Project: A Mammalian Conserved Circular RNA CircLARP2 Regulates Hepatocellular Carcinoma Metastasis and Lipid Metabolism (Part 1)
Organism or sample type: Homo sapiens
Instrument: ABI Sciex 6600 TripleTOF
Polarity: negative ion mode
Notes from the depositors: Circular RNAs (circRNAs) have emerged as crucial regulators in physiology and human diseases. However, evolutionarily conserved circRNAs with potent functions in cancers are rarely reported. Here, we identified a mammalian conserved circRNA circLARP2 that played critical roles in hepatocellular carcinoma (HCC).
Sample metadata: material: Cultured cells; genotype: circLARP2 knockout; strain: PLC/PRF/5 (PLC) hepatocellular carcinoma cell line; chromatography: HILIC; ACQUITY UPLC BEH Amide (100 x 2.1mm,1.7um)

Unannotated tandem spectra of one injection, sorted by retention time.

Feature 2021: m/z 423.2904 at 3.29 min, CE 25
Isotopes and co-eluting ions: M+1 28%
214.7770, 72 | 218.9838, 100 | 248.3067, 25 | 386.1366, 23

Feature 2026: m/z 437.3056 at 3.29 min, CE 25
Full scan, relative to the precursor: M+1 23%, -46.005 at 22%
110.9846, 8 | 144.0175, 4 | 164.9273, 9 | 174.9563, 5 | 232.9160, 8 | 330.2480, 4 | 437.3047, 100

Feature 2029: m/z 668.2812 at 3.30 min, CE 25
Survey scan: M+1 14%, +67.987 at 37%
112.9850, 12 | 174.9561, 6 | 199.0370, 6 | 213.8216, 18 | 272.9185, 5 | 301.9059, 10 | 330.2269, 5 | 464.3164, 100 | 532.3046, 16

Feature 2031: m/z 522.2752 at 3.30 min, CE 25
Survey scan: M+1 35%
112.9849, 8 | 151.1787, 7 | 174.9556, 13 | 196.0376, 10 | 215.9239, 9 | 297.2820, 30 | 347.3000, 8 | 416.6855, 7 | 464.3166, 100 | 522.2766, 25

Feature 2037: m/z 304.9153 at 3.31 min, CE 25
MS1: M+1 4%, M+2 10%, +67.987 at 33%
146.9608, 16 | 174.9559, 100 | 304.9150, 4

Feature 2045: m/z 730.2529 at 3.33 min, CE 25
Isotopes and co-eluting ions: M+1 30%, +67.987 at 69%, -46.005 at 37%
112.9338, 26 | 112.9847, 50 | 132.1331, 25 | 152.0207, 23 | 174.9561, 76 | 190.0033, 36 | 295.0710, 30 | 539.3195, 31 | 548.2709, 100 | 594.2757, 79 |
616.2545, 70 | 662.2531, 32

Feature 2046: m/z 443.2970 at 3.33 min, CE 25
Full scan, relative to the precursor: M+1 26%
82.8825, 30 | 102.9561, 100 | 217.9753, 33 | 233.2465, 35 | 306.8664, 45 | 365.3191, 96 | 409.3105, 81

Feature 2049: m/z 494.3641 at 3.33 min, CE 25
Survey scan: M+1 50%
110.9131, 5 | 115.1001, 4 | 160.8442, 5 | 168.0435, 5 | 297.2821, 11 | 405.2804, 6 | 494.3653, 100

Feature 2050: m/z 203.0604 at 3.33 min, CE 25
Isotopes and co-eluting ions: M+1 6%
114.9383, 5 | 115.9209, 2 | 118.9656, 7 | 156.9993, 4 | 158.9975, 4 | 161.0130, 100 | 201.0459, 3 | 203.0602, 19

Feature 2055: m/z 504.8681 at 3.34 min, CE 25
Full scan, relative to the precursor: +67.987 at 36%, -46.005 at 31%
164.9276, 100 | 174.9557, 72 | 215.0336, 38 | 215.0536, 43 | 232.9155, 59 | 297.3654, 23 | 300.8464, 22 | 437.3044, 64

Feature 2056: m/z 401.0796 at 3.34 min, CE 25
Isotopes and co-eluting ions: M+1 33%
75.9406, 15 | 112.9852, 100 | 201.8429, 17 | 248.9039, 26 | 264.8757, 21 | 264.9379, 24 | 313.1009, 49 | 331.1103, 96 | 357.0901, 89

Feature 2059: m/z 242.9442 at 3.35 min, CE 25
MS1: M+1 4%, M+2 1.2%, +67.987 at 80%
146.9608, 27 | 174.9559, 100

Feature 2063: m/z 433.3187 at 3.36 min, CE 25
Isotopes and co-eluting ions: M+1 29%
99.4758, 53 | 104.7770, 61 | 106.5691, 56 | 126.0052, 59 | 142.7247, 57 | 163.7888, 52 | 174.9562, 100 | 194.3592, 61 | 214.3786, 96 | 294.6325, 54

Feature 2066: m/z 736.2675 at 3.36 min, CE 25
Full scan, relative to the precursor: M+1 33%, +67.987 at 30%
112.9852, 49 | 174.9554, 24 | 214.1384, 44 | 464.3167, 100 | 532.3087, 30 | 627.8890, 15 | 731.4607, 16

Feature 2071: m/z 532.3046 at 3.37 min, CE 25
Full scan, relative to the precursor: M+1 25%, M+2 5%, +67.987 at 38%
140.0114, 2 | 174.9555, 2 | 196.0382, 12 | 215.2101, 3 | 335.2968, 5 | 464.3166, 100

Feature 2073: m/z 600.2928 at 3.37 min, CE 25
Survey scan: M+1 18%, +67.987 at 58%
174.9561, 6 | 191.9463, 6 | 215.0953, 7 | 215.1144, 9 | 242.9445, 6 | 463.8792, 6 | 464.3166, 100 | 532.3012, 15

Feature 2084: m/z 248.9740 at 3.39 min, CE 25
112.9849, 100 | 136.9094, 2 | 180.9120, 14 | 180.9234, 10 | 180.9721, 3 | 213.8962, 3 | 248.9740, 96

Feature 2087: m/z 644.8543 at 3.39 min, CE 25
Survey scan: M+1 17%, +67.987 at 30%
89.0957, 8 | 141.9806, 7 | 174.9558, 27 | 203.8005, 9 | 214.0995, 20 | 294.8836, 12 | 301.9466, 10 | 304.9153, 100 | 372.9059, 15 | 546.4435, 8

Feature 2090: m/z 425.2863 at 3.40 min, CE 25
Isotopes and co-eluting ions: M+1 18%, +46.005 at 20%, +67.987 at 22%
112.9851, 29 | 158.9776, 38 | 174.9564, 100 | 288.9371, 88 | 347.3083, 32 | 367.2872, 31 | 391.2990, 80

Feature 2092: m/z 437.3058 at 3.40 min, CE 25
110.9847, 10 | 164.9275, 15 | 174.9558, 12 | 232.9174, 6 | 243.9805, 5 | 340.6954, 6 | 437.3047, 100

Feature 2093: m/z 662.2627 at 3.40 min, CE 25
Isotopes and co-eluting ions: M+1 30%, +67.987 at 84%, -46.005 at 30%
112.9850, 21 | 174.9558, 37 | 213.8661, 54 | 225.7574, 17 | 304.9141, 16 | 321.8996, 16 | 374.8533, 18 | 548.2654, 100 | 594.2763, 68 | 616.2509, 22

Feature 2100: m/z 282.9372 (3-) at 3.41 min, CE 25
104.8388, 13 | 146.9609, 100 | 146.9827, 13 | 152.9786, 19 | 174.9562, 17 | 214.9487, 19 | 247.0270, 13 | 385.1306, 14 | 405.7079, 14 | 445.7616, 15

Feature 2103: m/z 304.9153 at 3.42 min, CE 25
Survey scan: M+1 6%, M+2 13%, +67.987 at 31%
146.9608, 17 | 174.9559, 100 | 304.9153, 3

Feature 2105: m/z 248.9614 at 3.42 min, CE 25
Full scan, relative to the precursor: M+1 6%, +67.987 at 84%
112.9849, 100 | 180.9120, 15 | 180.9236, 8 | 180.9723, 3

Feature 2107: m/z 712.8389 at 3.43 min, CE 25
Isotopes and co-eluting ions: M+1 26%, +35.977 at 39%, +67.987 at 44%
112.9853, 14 | 131.9185, 11 | 174.9569, 17 | 194.7874, 11 | 215.8723, 21 | 249.2390, 9 | 304.9149, 100 | 372.9028, 19

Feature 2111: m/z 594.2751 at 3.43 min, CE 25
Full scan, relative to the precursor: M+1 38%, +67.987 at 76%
107.0201, 25 | 164.9266, 35 | 197.2139, 22 | 220.0909, 24 | 257.9946, 21 | 272.9801, 25 | 321.9031, 28 | 327.0879, 25 | 464.3160, 37 | 476.8121, 24 |
548.2686, 81 | 594.2748, 100

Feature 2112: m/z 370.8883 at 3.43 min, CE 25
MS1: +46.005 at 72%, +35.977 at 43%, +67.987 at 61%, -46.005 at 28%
96.0587, 15 | 166.9248, 100 | 174.9564, 57 | 234.9127, 33

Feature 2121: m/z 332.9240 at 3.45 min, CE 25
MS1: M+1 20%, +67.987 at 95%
112.9850, 100 | 121.1076, 7 | 174.9556, 23 | 215.0400, 10 | 265.1488, 29 | 301.9447, 10

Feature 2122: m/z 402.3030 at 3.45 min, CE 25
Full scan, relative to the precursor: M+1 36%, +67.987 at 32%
129.9752, 48 | 145.1489, 16 | 161.0843, 18 | 164.0719, 50 | 174.9557, 22 | 188.9190, 23 | 213.9798, 41 | 214.0033, 31 | 291.2594, 17 | 301.9484, 19 |
332.1127, 27 | 402.3050, 100

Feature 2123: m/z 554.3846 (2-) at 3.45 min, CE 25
110.2554, 18 | 304.9157, 47 | 351.2013, 20 | 361.6442, 21 | 372.2607, 18 | 494.3640, 100 | 512.0474, 24 | 1032.2483, 22

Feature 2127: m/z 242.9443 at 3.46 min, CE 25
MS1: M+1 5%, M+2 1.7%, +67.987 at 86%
146.9608, 27 | 174.9560, 100

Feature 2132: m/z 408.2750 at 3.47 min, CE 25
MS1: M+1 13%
138.0128, 6 | 174.9562, 12 | 247.8941, 6 | 278.9168, 16 | 340.2871, 100

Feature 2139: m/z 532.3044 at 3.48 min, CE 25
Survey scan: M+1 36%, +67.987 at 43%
174.9559, 17 | 191.9465, 18 | 196.0379, 10 | 215.1729, 18 | 284.3312, 11 | 400.0268, 11 | 464.3178, 100 | 485.6635, 11 | 525.0338, 9

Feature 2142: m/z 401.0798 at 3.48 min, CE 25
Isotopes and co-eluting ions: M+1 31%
86.8971, 16 | 112.9846, 100 | 122.8339, 14 | 127.1681, 15 | 174.9559, 21 | 180.9727, 17 | 194.8569, 15 | 248.9068, 21 | 264.8751, 26 | 264.9377, 27 |
313.0989, 38 | 331.1099, 80 | 357.0901, 61

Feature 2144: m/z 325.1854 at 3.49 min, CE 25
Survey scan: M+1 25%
82.8937, 5 | 104.9533, 6 | 126.9049, 8 | 144.9430, 6 | 146.9610, 10 | 174.9562, 16 | 189.0078, 30 | 216.0513, 6 | 325.1840, 100

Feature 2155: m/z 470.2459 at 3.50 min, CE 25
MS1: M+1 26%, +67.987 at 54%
112.9852, 14 | 129.9748, 32 | 135.8313, 18 | 174.9559, 26 | 185.0827, 17 | 212.0672, 15 | 282.1920, 17 | 424.2407, 100 | 470.2446, 38

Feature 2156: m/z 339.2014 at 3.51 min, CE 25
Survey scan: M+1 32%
88.3404, 6 | 133.7993, 8 | 186.9399, 7 | 221.3390, 8 | 232.3891, 8 | 275.3585, 7 | 288.9022, 13 | 339.2004, 100

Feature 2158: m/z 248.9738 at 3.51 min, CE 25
112.9849, 94 | 180.9119, 13 | 180.9233, 9 | 180.9740, 3 | 248.9740, 100

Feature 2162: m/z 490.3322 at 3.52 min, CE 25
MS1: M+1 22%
177.7285, 11 | 196.0386, 30 | 201.6508, 12 | 213.3794, 12 | 226.3182, 14 | 490.3323, 100

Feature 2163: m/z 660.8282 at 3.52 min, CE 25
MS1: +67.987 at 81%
99.8569, 26 | 109.0802, 26 | 112.9849, 39 | 160.1259, 30 | 174.9562, 100 | 214.0304, 56 | 265.7948, 24 | 304.9150, 82 | 318.1007, 28 | 330.0402, 28 |
508.0021, 32

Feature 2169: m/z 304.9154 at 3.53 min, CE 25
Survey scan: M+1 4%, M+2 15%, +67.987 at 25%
146.9608, 18 | 174.9559, 100 | 304.9145, 4

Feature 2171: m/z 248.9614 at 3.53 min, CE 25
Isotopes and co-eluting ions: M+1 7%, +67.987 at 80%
112.9849, 100 | 180.9120, 15 | 180.9234, 8 | 180.9732, 3

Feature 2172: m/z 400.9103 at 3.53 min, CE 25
85.0154, 16 | 104.1351, 16 | 112.9853, 99 | 155.9912, 19 | 174.9564, 21 | 180.9736, 22 | 248.9078, 33 | 264.8742, 31 | 264.9396, 37 | 313.0988, 42 |
331.1118, 100 | 357.0896, 43

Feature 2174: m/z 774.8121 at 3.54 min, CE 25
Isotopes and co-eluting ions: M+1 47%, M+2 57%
112.9849, 84 | 174.9564, 43 | 304.9150, 100 | 434.8753, 73 | 588.9348, 40

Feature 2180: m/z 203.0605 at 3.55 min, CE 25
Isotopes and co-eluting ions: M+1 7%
114.9382, 8 | 116.9280, 2 | 118.9654, 9 | 122.9966, 2 | 156.9996, 8 | 158.9976, 5 | 161.0129, 100 | 184.9507, 3 | 203.0606, 23

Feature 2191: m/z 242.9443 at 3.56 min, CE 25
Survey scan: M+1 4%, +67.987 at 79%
146.9608, 27 | 174.9559, 100

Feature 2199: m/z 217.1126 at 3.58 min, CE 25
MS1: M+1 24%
87.0079, 17 | 96.9595, 17 | 115.9202, 15 | 120.9618, 8 | 127.8695, 35 | 133.0178, 14 | 146.9612, 38 | 148.9477, 20 | 148.9570, 34 | 159.8600, 35 |
170.8836, 12 | 175.0650, 100 | 200.8802, 10 | 217.1114, 14

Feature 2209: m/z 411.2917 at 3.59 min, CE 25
79.9308, 9 | 79.9365, 8 | 162.9572, 9 | 206.9165, 27 | 274.9054, 24 | 372.2120, 10 | 411.2916, 100

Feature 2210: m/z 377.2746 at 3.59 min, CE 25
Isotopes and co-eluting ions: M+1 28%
84.0092, 7 | 104.9532, 16 | 174.9555, 12 | 178.9491, 9 | 214.8433, 19 | 355.4014, 7 | 365.9486, 8 | 377.2742, 100

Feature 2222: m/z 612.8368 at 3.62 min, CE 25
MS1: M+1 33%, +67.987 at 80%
82.5354, 18 | 111.4454, 17 | 114.1912, 23 | 185.6891, 19 | 219.6369, 18 | 278.9160, 52 | 325.1027, 19 | 408.8740, 100

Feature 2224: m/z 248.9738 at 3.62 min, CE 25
112.9849, 100 | 180.9120, 15 | 180.9235, 8 | 180.9732, 3 | 248.9740, 90
